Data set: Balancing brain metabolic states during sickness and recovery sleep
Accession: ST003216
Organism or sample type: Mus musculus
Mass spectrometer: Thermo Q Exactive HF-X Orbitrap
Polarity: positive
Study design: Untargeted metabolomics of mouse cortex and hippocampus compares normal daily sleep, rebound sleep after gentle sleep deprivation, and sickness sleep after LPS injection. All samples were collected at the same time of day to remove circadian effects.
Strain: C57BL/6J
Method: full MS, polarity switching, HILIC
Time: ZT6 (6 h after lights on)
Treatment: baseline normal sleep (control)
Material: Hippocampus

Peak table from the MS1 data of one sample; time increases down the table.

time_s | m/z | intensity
571 | 173.0210 | 2.9e6
571 | 249.0632 | 1.1e6
571 | 302.0631 | 8.4e5
571 | 284.0526 | 6.5e5
571 | 122.0600 | 2.5e5
572 | 97.0284 | 3.9e6
572 | 231.0974 | 1.9e6
572 | 482.1975 | 4.6e5
572 | 227.0660 | 3.1e5
572 | 430.0854 | 3.0e5
573 | 347.0246 | 2.1e6
573 | 501.0064 | 6.2e5
573 | 671.0601 | 6.2e5
573 | 497.0562 | 4.7e5
573 | 511.0960 | 3.7e5
573 | 263.0870 | 3.6e5
573 | 264.0394 | 3.2e5
574 | 649.0783 | 2.8e6
574 | 205.0818 | 1.6e6
574 | 190.1073 | 1.5e6
574 | 113.0709 | 1.5e6
574 | 342.0692 | 1.3e6
574 | 184.0946 | 8.8e5
574 | 345.0713 | 7.0e5
574 | 106.0862 | 6.7e5
574 | 403.0199 | 4.7e5
574 | 813.1489 | 4.6e5
574 | 114.0550 | 3.7e5
574 | 508.1086 | 3.1e5
574 | 70.0651 | 2.9e5
574 | 177.1000 | 2.9e5
574 | 360.0603 | 2.5e5
575 | 194.0845 | 5.7e6
575 | 245.0608 | 3.4e6
575 | 184.0536 | 1.0e6
575 | 212.0891 | 7.3e5
575 | 378.0708 | 6.8e5
575 | 212.0708 | 6.3e5
575 | 360.1494 | 6.0e5
575 | 709.0447 | 2.9e5
576 | 336.1396 | 1.6e6
576 | 210.1336 | 7.9e5
576 | 884.1136 | 4.9e5
576 | 176.9615 | 3.9e5
576 | 246.1558 | 3.3e5
576 | 420.1622 | 2.7e5
576 | 156.0724 | 2.6e5
577 | 128.1069 | 3.4e6
577 | 239.1388 | 3.3e6
577 | 218.1134 | 9.0e5
577 | 207.1240 | 6.4e5
577 | 241.1207 | 3.0e5
577 | 313.1754 | 2.8e5
579 | 132.1019 | 2.3e6
579 | 355.2838 | 4.8e5
579 | 155.1066 | 3.1e5
580 | 176.9712 | 2.8e6
580 | 582.0602 | 1.7e6
580 | 516.4254 | 7.6e5
580 | 212.1193 | 6.9e5
580 | 212.0896 | 6.3e5
580 | 248.9824 | 3.6e5
580 | 121.5701 | 3.2e5
580 | 179.1291 | 3.2e5
580 | 542.0677 | 3.0e5
580 | 140.0177 | 2.8e5
580 | 464.1427 | 2.8e5
581 | 223.1188 | 5.3e6
581 | 98.9841 | 4.0e6
581 | 121.0684 | 4.0e6
581 | 224.1028 | 2.1e6
581 | 171.0052 | 1.8e6
581 | 112.5551 | 1.5e6
581 | 191.0661 | 1.5e6
581 | 242.1266 | 1.3e6
581 | 188.0318 | 9.4e5
581 | 260.0527 | 7.8e5
581 | 270.1002 | 5.7e5
581 | 157.0739 | 5.6e5
581 | 263.1112 | 4.6e5
581 | 192.0324 | 4.6e5
581 | 638.0554 | 4.6e5
581 | 452.2169 | 4.4e5
581 | 93.0447 | 4.0e5
581 | 176.0664 | 3.2e5
581 | 215.0942 | 3.1e5
581 | 112.0869 | 2.6e5
581 | 182.0561 | 2.5e5
581 | 664.0520 | 2.5e5
582 | 212.0431 | 2.4e6
582 | 262.1031 | 1.1e6
582 | 95.0603 | 7.9e5
582 | 213.0947 | 6.0e5
582 | 140.0107 | 5.9e5
582 | 131.1179 | 3.7e5
582 | 139.0502 | 2.7e5
582 | 111.0683 | 2.6e5
582 | 238.0920 | 2.6e5
583 | 185.0766 | 4.3e6
583 | 156.0605 | 5.1e5
583 | 848.2104 | 4.8e5
583 | 241.0981 | 4.6e5
583 | 172.1161 | 4.2e5
583 | 90.0913 | 3.3e5
583 | 192.9872 | 3.2e5
583 | 241.0311 | 3.0e5
583 | 255.0642 | 2.9e5
583 | 166.0710 | 2.9e5
584 | 608.0881 | 3.9e6
584 | 204.0866 | 2.3e6
584 | 138.0549 | 2.1e6
584 | 144.0655 | 8.6e5
584 | 630.0700 | 7.7e5
584 | 625.1147 | 4.5e5
584 | 405.0089 | 4.5e5
584 | 96.0444 | 3.6e5
584 | 126.0549 | 3.6e5
584 | 271.0269 | 3.2e5
584 | 131.0339 | 2.9e5
584 | 245.0380 | 2.6e5
585 | 277.1392 | 3.6e6
585 | 122.0811 | 3.3e6
585 | 251.0410 | 6.9e5
585 | 248.0418 | 4.3e5
585 | 426.9908 | 2.5e5
586 | 176.9713 | 3.4e6
586 | 282.1180 | 6.9e5
586 | 148.0716 | 6.7e5
586 | 239.0313 | 4.3e5
586 | 290.0200 | 3.6e5
588 | 384.1496 | 1.2e6
588 | 215.1025 | 1.1e6
588 | 324.0588 | 1.0e6
588 | 112.0505 | 8.9e5
588 | 615.1539 | 7.5e5
588 | 506.0137 | 7.3e5
588 | 241.0487 | 6.8e5
588 | 198.0760 | 4.0e5
588 | 603.9999 | 3.2e5
588 | 639.0718 | 2.9e5
589 | 194.0846 | 5.4e6
589 | 450.0183 | 1.5e6
589 | 855.0656 | 8.5e5
589 | 120.0655 | 7.0e5
589 | 560.0899 | 3.2e5
590 | 124.0869 | 3.2e6
590 | 776.0831 | 2.7e6
590 | 136.0618 | 2.2e6
590 | 525.0179 | 5.3e5
590 | 427.0314 | 5.1e5
590 | 639.1240 | 4.1e5
590 | 532.1201 | 3.2e5
590 | 107.0075 | 3.1e5
590 | 538.1617 | 2.8e5
590 | 465.9921 | 2.7e5
590 | 107.0086 | 2.5e5
591 | 697.1009 | 4.6e6
591 | 122.0812 | 3.2e6
591 | 114.0662 | 2.9e6
591 | 235.0924 | 1.5e6
591 | 371.0360 | 1.4e6
591 | 175.0826 | 9.0e5
591 | 338.3414 | 5.6e5
591 | 217.0818 | 5.1e5
591 | 917.1021 | 3.8e5
591 | 387.0097 | 2.9e5
591 | 138.0428 | 2.9e5
591 | 611.0115 | 2.6e5
591 | 186.0777 | 2.5e5
592 | 569.0554 | 3.0e6
592 | 250.0934 | 1.5e6
592 | 138.0492 | 8.3e5
592 | 298.0967 | 8.1e5
592 | 550.0399 | 7.6e5
592 | 193.1335 | 3.9e5
592 | 512.0550 | 3.7e5
592 | 350.0511 | 2.8e5
592 | 200.0759 | 2.5e5
593 | 128.1070 | 3.4e6
593 | 110.0713 | 2.8e6
593 | 631.0920 | 1.8e6
593 | 220.0036 | 1.3e6
593 | 278.1246 | 6.3e5
593 | 710.0740 | 5.5e5
593 | 452.1174 | 3.2e5
594 | 353.1138 | 1.0e6
594 | 91.0542 | 1.0e6
594 | 343.0120 | 8.4e5
594 | 180.0866 | 5.5e5
594 | 466.0204 | 4.6e5
594 | 271.1051 | 4.3e5
594 | 142.0305 | 3.6e5
594 | 772.1111 | 3.1e5
595 | 424.0641 | 3.5e6
595 | 565.0831 | 8.7e5
595 | 184.0694 | 2.8e5
595 | 706.1015 | 2.5e5
597 | 164.0083 | 1.3e6
597 | 305.0271 | 7.5e5
597 | 422.9779 | 6.8e5
